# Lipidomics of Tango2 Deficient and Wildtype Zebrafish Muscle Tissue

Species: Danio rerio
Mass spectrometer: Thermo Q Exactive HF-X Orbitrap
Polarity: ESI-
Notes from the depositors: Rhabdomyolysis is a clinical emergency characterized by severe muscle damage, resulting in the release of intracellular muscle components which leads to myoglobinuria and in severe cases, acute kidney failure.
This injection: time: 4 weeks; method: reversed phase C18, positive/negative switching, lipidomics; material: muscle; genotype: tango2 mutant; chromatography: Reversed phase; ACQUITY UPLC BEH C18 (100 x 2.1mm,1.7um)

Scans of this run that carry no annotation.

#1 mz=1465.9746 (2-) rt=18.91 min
mz <- c(218.9852, 219.0096, 134.3733, 377.5361, 805.2479, 116.4490)
intensity <- c(999, 759, 519, 453, 439, 414)

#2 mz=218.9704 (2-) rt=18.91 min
mz <- c(174.9895, 201.8348, 129.8663, 160.8422, 61.9872, 198.9827, 175.0371, 172.8832, 127.8692, 184.8751, 158.8932, 202.8865, 201.8803, 170.9867, 199.0013, 178.9921, 161.8563, 159.8933, 60.5847, 128.8701)
intensity <- c(999, 831, 744, 444, 393, 367, 322, 283, 257, 245, 214, 209, 178, 175, 170, 165, 165, 165, 154, 142)

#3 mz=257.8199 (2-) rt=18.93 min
mz <- c(221.8425, 219.8455, 257.8205)
intensity <- c(999, 477, 24)

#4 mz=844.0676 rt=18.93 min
mz <- c(217.2738, 836.3135, 844.0624, 666.4172, 790.7778, 105.0168)
intensity <- c(999, 539, 462, 457, 441, 400)

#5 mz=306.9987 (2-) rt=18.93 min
mz <- c(306.9997, 286.9923, 219.4569, 266.9879, 214.9262, 161.8412, 278.9832, 125.8828, 60.5721, 231.1466, 136.1246)
intensity <- c(999, 238, 88, 61, 59, 33, 29, 27, 24, 21, 21)

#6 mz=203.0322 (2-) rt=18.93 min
mz <- c(159.0422, 203.0324, 160.8922, 221.8434, 123.8772, 160.0453, 161.0130, 218.0447)
intensity <- c(999, 330, 59, 41, 34, 27, 21, 21)

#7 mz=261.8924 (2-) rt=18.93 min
mz <- c(219.8455, 261.8927, 223.8396, 246.8694, 228.9031, 160.8416, 242.9183, 218.0302, 279.8579, 224.9079, 210.8921, 202.8876, 225.8365, 184.8766, 220.8539, 99.9250, 60.6167, 201.8343, 153.8684, 225.7978, 83.6427, 83.3420, 67.1284, 243.8103, 123.3842, 135.5553, 181.8967, 156.0585)
intensity <- c(999, 605, 490, 431, 246, 197, 173, 170, 161, 99, 96, 85, 64, 64, 59, 47, 44, 38, 36, 32, 30, 30, 29, 29, 27, 27, 26, 26)

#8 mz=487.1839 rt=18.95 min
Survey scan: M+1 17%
mz <- c(259.1067, 73.0397, 487.1837, 215.9763, 173.0585, 215.9511, 259.1345, 85.0397, 150.0283, 332.9336, 72.1021)
intensity <- c(999, 676, 581, 368, 94, 80, 63, 59, 40, 39, 35)

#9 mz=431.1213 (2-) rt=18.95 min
mz <- c(231.0753, 199.0375, 173.0579, 431.1177, 215.9405, 411.0057, 215.9777, 231.0101, 390.9967, 301.6512, 171.0557, 301.7176, 60.9345, 216.0089, 215.9125, 57.0083, 143.0495, 99.3473, 311.9674, 88.1644, 433.1635, 217.1180, 93.7127, 293.3187, 60.7514)
intensity <- c(999, 749, 476, 278, 181, 166, 152, 83, 82, 66, 62, 62, 59, 57, 50, 50, 42, 42, 41, 37, 37, 36, 36, 35, 30)

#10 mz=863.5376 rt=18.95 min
mz <- c(219.0858, 213.0141, 340.0991)
intensity <- c(999, 382, 253)

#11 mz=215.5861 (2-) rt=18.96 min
mz <- c(125.8725, 157.8625, 126.8802, 170.8698, 182.8598, 219.0851, 194.9873, 122.8935)
intensity <- c(999, 260, 85, 33, 29, 27, 23, 22)

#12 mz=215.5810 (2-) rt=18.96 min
mz <- c(125.8725, 157.8626, 126.8803, 170.8703, 182.8590, 122.8936, 194.9876, 219.0714)
intensity <- c(999, 284, 76, 41, 35, 26, 24, 22)

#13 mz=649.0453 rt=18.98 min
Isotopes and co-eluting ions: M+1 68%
mz <- c(649.0464, 435.0235, 629.0406, 213.0135, 347.0106, 580.0498, 60.9331, 387.0230, 400.2905, 167.8063, 541.0257, 96.0143)
intensity <- c(999, 218, 38, 29, 29, 28, 25, 23, 13, 13, 13, 11)

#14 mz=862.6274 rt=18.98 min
mz <- c(213.0136, 60.9343, 701.9593, 485.5248, 404.7984, 76.9995)
intensity <- c(999, 812, 636, 386, 376, 348)

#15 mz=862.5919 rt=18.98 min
mz <- c(219.0114, 218.9858, 213.0141, 338.3211, 62.0260, 224.8667, 716.4332, 411.8120, 429.3182, 257.2837, 709.2126)
intensity <- c(999, 631, 509, 376, 372, 365, 351, 342, 314, 313, 299)

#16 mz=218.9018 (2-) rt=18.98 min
mz <- c(174.9898, 201.8352, 216.4160, 61.9874, 160.8415, 129.8667, 216.3902, 198.9810, 175.0370, 202.8870, 127.8692, 158.8921, 198.9996, 170.9870, 201.8795, 60.7112, 161.8561, 128.8698, 142.8971, 184.8758, 178.9923, 172.8825)
intensity <- c(999, 571, 559, 501, 475, 467, 374, 312, 292, 276, 268, 268, 260, 248, 214, 200, 185, 180, 167, 158, 148, 136)

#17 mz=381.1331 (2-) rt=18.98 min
mz <- c(381.1339, 216.4032, 208.0752, 154.0523, 240.0660, 60.7095, 361.0006, 340.9873, 216.3777, 96.9586, 350.6308, 252.9071, 78.1095, 187.3589, 59.6550, 88.5398, 187.3784, 69.8257)
intensity <- c(999, 212, 107, 89, 77, 66, 48, 48, 47, 31, 29, 29, 28, 27, 27, 25, 24, 23)

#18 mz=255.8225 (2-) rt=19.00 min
mz <- c(219.8456)
intensity <- c(999)

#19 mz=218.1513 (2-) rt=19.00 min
mz <- c(127.8695, 159.8596, 215.2470, 181.8974, 128.8779, 172.8672, 174.9897, 198.9815, 61.9872)
intensity <- c(999, 300, 136, 79, 72, 41, 41, 27, 25)

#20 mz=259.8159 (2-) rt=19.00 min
mz <- c(221.8425, 223.8394, 218.0659, 259.8173, 217.8505, 60.6141)
intensity <- c(999, 639, 72, 31, 30, 25)

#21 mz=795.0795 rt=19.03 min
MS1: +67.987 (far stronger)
mz <- c(218.9986, 795.0807, 112.0891, 512.0520, 173.8498, 526.3401, 186.1365)
intensity <- c(999, 776, 193, 192, 190, 185, 173)

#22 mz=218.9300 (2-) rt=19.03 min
mz <- c(174.9897, 129.8666, 160.8416, 201.8347, 198.9816, 217.0069, 202.8872, 61.9872, 127.8696, 199.0002, 184.8760, 158.8924, 201.8791, 217.0336, 170.9876, 159.8934, 190.9917, 175.0365, 161.8568, 178.9925, 181.8971, 142.8978, 128.8695, 172.8828)
intensity <- c(999, 868, 797, 749, 596, 492, 414, 377, 376, 370, 358, 343, 297, 296, 271, 242, 235, 232, 209, 209, 206, 170, 165, 165)

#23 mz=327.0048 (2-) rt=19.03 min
mz <- c(327.0056, 307.0013, 286.9925, 219.3777, 219.3513, 60.5745, 61.3301, 82.4677, 306.3651, 76.4875, 120.9657, 101.7835, 77.1483, 89.0310)
intensity <- c(999, 178, 88, 56, 34, 28, 20, 19, 18, 16, 15, 14, 14, 14)

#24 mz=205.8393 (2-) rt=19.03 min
mz <- c(125.8724, 160.8416, 161.8495, 157.8625, 162.9823, 205.8402)
intensity <- c(999, 304, 280, 262, 34, 33)

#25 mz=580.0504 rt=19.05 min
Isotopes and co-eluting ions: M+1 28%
mz <- c(580.0502, 367.0358, 60.9377, 559.0385, 491.0452, 560.0469, 471.0258, 508.4394, 57.9518, 140.8269)
intensity <- c(999, 84, 21, 19, 17, 17, 8, 8, 7, 6)

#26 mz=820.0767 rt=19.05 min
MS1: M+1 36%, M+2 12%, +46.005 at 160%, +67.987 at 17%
mz <- c(820.0770, 219.0855, 219.1114, 599.6033, 87.8887, 93.9371, 77.9276)
intensity <- c(999, 434, 198, 146, 133, 121, 109)

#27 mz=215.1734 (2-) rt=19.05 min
mz <- c(125.8725, 157.8625, 182.8593, 126.8804, 122.8933, 194.9882, 219.1071, 170.8706, 166.9922, 78.9177)
intensity <- c(999, 271, 79, 76, 42, 38, 36, 33, 22, 22)

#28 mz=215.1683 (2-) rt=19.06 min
mz <- c(125.8724, 157.8626, 182.8593, 126.8804, 194.9876, 170.8700, 122.8933, 219.1016, 186.8977, 166.9917)
intensity <- c(999, 287, 75, 70, 46, 44, 44, 33, 22, 22)

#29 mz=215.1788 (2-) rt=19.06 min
mz <- c(125.8725, 157.8625, 126.8804, 182.8596, 194.9872, 122.8932, 219.0813, 170.8708, 166.9920)
intensity <- c(999, 263, 79, 69, 43, 38, 36, 33, 23)

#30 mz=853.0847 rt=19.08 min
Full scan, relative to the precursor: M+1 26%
mz <- c(215.7616, 853.0891, 213.0128, 87.9245, 291.2060, 89.0357, 115.8815)
intensity <- c(999, 592, 104, 84, 76, 75, 74)
